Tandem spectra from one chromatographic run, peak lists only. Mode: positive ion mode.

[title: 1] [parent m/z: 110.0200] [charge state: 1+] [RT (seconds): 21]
Mass  Abund
87.0042  100
77.9989  13
96.0094  9
72.9373  6
69.9343  6
90.9476  4
88.0046  3

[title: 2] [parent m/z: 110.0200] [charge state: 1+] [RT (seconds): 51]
Mass  Abund
87.0042  100
77.9990  13
96.0094  10
72.9375  9
69.9343  7
90.9479  5
88.0041  4
97.0100  3

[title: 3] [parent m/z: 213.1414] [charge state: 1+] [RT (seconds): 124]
Mass  Abund
213.1417  100
145.0428  36
129.0478  26
195.1312  20
197.1103  11
179.0997  7
131.0271  6
147.0222  4
149.9404  2
113.0168  1

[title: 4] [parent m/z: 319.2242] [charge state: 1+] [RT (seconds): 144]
Mass  Abund
319.2233  100
270.2796  10
255.8606  8
92.0429  7
88.0755  7
74.0608  6
152.2009  6
145.8608  6
63.9207  6
60.0596  5

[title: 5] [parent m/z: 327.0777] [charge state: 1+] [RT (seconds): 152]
Mass  Abund
95.0159  100
263.8904  30
77.0055  24
261.8944  12
235.8956  10
262.8952  9
310.3109  8
245.8794  7
327.0777  6
233.9021  6

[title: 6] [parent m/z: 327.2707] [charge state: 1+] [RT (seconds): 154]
Mass  Abund
95.0159  100
77.0056  28
263.8903  26
327.2719  24
310.3089  13
235.8962  8
234.9000  7
262.8959  6
236.9251  4
139.9729  4

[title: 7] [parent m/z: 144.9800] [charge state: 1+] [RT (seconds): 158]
Mass  Abund
121.9661  100
62.9295  20
103.9555  11
144.9820  3

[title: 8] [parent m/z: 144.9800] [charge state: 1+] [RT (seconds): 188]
Mass  Abund
121.9661  100
62.9295  23
103.9556  13
144.9820  3
120.9650  3

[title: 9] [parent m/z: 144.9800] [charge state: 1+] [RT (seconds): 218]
Mass  Abund
121.9662  100
62.9295  22
103.9555  15

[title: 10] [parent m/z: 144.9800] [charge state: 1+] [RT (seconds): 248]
Mass  Abund
121.9662  100
62.9295  18
103.9557  11
144.9824  3

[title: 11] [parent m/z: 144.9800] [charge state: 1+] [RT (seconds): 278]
Mass  Abund
121.9662  100
62.9295  20
103.9556  12
144.9825  3

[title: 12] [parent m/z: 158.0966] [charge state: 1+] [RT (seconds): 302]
Mass  Abund
158.0965  100
90.9768  10
117.9594  5
65.0253  5

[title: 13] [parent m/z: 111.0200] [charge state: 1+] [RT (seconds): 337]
Mass  Abund
70.0655  100
88.0043  35
71.0957  17

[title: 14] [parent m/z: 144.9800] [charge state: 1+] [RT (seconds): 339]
Mass  Abund
121.9661  100
62.9295  22
103.9556  10
144.9821  3

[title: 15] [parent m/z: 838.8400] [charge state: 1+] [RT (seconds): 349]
Mass  Abund
226.9514  100
158.9642  51
90.9766  41
362.9264  19
629.3678  4
430.9117  4
344.1415  3
198.8156  3
346.0529  3
502.3322  3

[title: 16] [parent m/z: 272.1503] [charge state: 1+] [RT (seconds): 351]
Mass  Abund
272.1483  100
230.1402  65
148.0869  44
124.0871  28
218.8688  20
231.1248  20
189.1131  18
90.9767  8
254.1404  8
208.8847  6

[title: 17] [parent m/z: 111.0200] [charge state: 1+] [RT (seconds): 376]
Mass  Abund
87.0042  100
88.0043  52
70.9582  34
70.9421  30
97.0096  26
77.9990  17
69.9343  15
88.9685  11
88.9524  10
89.0019  9

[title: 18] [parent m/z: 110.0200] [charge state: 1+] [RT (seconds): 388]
Mass  Abund
87.0041  100
69.9343  15
77.9989  15
88.0043  10
96.0093  8
97.0095  5
68.9629  4
72.9374  4
90.9478  2
70.9422  2

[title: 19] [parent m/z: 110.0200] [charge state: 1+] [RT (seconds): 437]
Mass  Abund
87.0041  100
77.9989  14
96.0093  9
72.9374  8
69.9343  8
90.9477  5
88.0042  4
86.0065  3
97.0097  2

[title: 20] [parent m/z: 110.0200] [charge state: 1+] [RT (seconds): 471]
Mass  Abund
87.0041  100
77.9989  12
72.9374  8
96.0093  6
69.9343  5
90.9478  4
88.0045  3

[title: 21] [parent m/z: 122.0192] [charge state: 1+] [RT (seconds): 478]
Mass  Abund
122.0192  100
97.0077  22
72.9374  11
90.9478  6
84.9597  4
99.0032  4
78.9973  4
104.0084  3
62.9294  3
60.9869  3

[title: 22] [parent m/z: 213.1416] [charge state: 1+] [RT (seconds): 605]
Mass  Abund
213.1417  100
145.0428  37
129.0478  28
195.1311  24
197.1100  11
131.0273  7
179.1002  6
147.0218  4
149.9404  2
131.9298  1

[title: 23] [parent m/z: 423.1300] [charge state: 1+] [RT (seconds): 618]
Mass  Abund
423.1252  100
333.1305  52
93.0698  7
232.1742  4
210.0738  3
95.0536  3

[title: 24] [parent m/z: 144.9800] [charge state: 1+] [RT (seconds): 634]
Mass  Abund
121.9661  100
62.9295  19
103.9555  11
144.9821  3
120.9648  2

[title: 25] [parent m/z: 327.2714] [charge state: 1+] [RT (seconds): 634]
Mass  Abund
95.0159  100
263.8905  39
77.0056  30
327.2711  24
235.8963  19
240.8754  6
310.3089  6
118.9671  4
109.0310  4
81.0704  4

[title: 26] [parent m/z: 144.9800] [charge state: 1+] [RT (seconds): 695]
Mass  Abund
121.9661  100
62.9294  22
103.9558  11

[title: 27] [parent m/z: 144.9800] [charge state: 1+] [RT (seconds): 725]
Mass  Abund
121.9661  100
62.9294  18
103.9556  11
144.9820  4

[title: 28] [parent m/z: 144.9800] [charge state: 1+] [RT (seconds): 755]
Mass  Abund
121.9661  100
62.9295  19
103.9556  10
144.9820  4

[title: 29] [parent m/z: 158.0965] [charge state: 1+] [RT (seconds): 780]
Mass  Abund
158.0964  100
90.9770  12
102.0917  6
76.9334  5

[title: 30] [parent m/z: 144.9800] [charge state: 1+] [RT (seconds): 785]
Mass  Abund
121.9661  100
62.9295  20
103.9555  11
144.9820  3

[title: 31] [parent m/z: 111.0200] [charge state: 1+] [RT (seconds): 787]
Mass  Abund
70.0654  100
69.0448  29
107.8572  18
60.0587  15

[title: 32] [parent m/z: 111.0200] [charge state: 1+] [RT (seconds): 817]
Mass  Abund
70.0655  100
88.0042  26
50.9776  13
57.8948  10

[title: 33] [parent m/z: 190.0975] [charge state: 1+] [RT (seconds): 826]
Mass  Abund
190.0950  100
125.0708  37
107.0605  32
172.0872  30
148.0868  27
149.1078  8
66.0342  5
185.9652  5
124.0604  4
85.0369  4

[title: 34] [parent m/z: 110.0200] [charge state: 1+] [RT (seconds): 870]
Mass  Abund
87.0041  100
77.9989  18
69.9343  14
96.0093  8
88.0042  8
72.9374  5
97.0096  4
68.9629  4
90.9476  3
70.9421  2

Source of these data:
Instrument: Q Exactive
Study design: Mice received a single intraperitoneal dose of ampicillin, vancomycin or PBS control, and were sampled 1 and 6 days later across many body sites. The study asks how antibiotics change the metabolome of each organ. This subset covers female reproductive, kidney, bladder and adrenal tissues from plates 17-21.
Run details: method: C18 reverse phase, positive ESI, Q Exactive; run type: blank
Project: ABX 3D Mouse Plates 17-21
